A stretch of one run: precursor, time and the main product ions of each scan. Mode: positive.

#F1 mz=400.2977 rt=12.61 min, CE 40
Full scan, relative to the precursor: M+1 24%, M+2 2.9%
[
88.1129(100);
102.1287(5);
301.7871(12);
344.9365(4)
]

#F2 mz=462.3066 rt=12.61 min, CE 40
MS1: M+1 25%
[
88.1129(100);
102.1282(4);
281.0618(4);
301.7853(10)
]

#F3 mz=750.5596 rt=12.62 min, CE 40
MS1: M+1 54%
[
88.1128(100)
]

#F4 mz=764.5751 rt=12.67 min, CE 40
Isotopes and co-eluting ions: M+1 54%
[
60.0817(9);
85.1021(1);
102.1284(100)
]

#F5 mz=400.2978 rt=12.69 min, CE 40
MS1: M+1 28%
[
88.1129(100);
102.1287(8);
122.4485(4);
301.7955(7)
]

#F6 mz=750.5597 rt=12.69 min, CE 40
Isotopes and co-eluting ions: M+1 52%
[
88.1129(100)
]

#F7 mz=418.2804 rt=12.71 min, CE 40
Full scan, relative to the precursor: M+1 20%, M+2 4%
[
62.0404(5);
88.1129(100);
301.2561(6);
311.7875(5)
]

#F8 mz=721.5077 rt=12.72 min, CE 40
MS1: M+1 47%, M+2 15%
[
59.0613(100);
77.1901(2);
98.8562(2);
301.7993(4);
355.6439(2)
]

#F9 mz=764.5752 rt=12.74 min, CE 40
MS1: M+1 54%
[
60.0817(10);
89.0604(2);
102.1284(100);
301.7916(1)
]

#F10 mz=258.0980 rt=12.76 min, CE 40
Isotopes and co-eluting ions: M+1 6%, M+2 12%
[
93.0579(12);
106.0657(45);
181.1125(2);
186.0585(17);
240.0845(6);
258.0955(100)
]

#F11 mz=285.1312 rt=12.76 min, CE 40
[
62.9826(100);
80.9487(7);
90.9773(7);
126.1281(21);
130.9702(6);
164.9212(9);
171.8428(5);
240.0234(5);
285.1310(73)
]

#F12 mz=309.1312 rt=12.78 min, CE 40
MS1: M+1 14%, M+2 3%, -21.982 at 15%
[
59.0502(14);
170.0198(7);
260.0598(6);
291.3498(6);
301.8073(11);
309.1313(100)
]

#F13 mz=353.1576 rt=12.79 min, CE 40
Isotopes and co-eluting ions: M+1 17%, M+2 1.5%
[
80.9488(13);
90.9776(10);
110.1494(3);
112.8536(3);
158.9643(5);
301.8046(7);
353.1571(100)
]

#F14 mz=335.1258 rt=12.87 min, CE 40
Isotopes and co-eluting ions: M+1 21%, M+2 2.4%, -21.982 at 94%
[
62.0537(8);
90.9778(11);
301.8023(15);
335.1252(100)
]

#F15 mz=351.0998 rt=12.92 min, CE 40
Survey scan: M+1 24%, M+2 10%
[
62.0515(39);
90.9773(65);
101.0609(100);
113.0602(51);
191.1132(41);
301.8018(73)
]

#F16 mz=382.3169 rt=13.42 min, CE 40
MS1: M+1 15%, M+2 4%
[
50.9153(40);
53.4483(43);
69.7886(43);
81.7376(47);
131.8374(46);
151.7958(44);
163.3513(43);
301.7871(100);
341.5382(46)
]

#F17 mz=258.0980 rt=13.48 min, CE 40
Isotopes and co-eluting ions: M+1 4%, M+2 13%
[
93.0581(11);
106.0656(45);
186.0582(9);
240.0869(6);
258.0969(100)
]

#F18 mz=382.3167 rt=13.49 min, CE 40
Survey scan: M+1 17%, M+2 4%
[
59.0004(55);
117.9124(64);
246.0354(62);
301.7839(100)
]

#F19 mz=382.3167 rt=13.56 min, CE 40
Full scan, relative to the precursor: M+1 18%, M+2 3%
[
52.5137(48);
52.6173(49);
66.2101(55);
68.2498(55);
76.1363(55);
126.1412(53);
301.8077(100)
]

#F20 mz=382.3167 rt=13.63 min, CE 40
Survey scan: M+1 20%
[
78.3696(48);
107.4466(60);
301.7945(100)
]

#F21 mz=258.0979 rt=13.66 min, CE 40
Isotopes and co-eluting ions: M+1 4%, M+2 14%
[
93.0583(16);
106.0657(50);
176.1687(5);
186.0581(10);
258.0967(100)
]

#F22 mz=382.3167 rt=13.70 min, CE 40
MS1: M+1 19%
[
51.7717(45);
63.8142(50);
86.0227(49);
99.6043(47);
107.6314(49);
301.8021(100)
]

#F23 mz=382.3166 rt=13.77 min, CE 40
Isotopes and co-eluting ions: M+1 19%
[
55.3179(40);
61.0071(39);
120.3508(41);
148.7563(46);
161.9263(45);
190.5719(42);
301.7892(100)
]

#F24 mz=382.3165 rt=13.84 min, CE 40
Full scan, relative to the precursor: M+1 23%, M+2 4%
[
65.5912(80);
89.1883(100);
116.7511(100);
143.4596(90)
]

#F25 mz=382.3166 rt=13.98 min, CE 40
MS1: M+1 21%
[
80.9489(49);
227.2498(47);
231.2018(41);
240.3042(45);
301.7857(100)
]

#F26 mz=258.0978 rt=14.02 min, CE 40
[
93.0582(11);
106.0658(44);
186.0594(8);
258.0971(100)
]

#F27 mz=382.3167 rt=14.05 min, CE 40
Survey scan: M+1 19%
[
51.9305(42);
88.0809(42);
249.1203(53);
301.7963(100)
]

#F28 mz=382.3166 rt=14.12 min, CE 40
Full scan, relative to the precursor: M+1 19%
[
60.9217(51);
103.0758(50);
188.9678(52);
301.7800(100)
]

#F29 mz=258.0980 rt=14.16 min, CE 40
[
93.0582(12);
106.0658(41);
186.0574(9);
258.0969(100)
]

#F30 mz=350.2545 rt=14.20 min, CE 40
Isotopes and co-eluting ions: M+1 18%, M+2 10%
[
105.0735(100);
107.0533(25);
133.1047(86);
143.0897(20);
171.1203(95);
218.1588(23);
301.7943(33);
350.2541(51)
]

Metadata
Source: Homo sapiens
MS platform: Thermo Q Exactive HF hybrid Orbitrap
Material: A549 cells
Time: 4 days
Treatment: mock infection (DMEM only)
Strain: A549
Study: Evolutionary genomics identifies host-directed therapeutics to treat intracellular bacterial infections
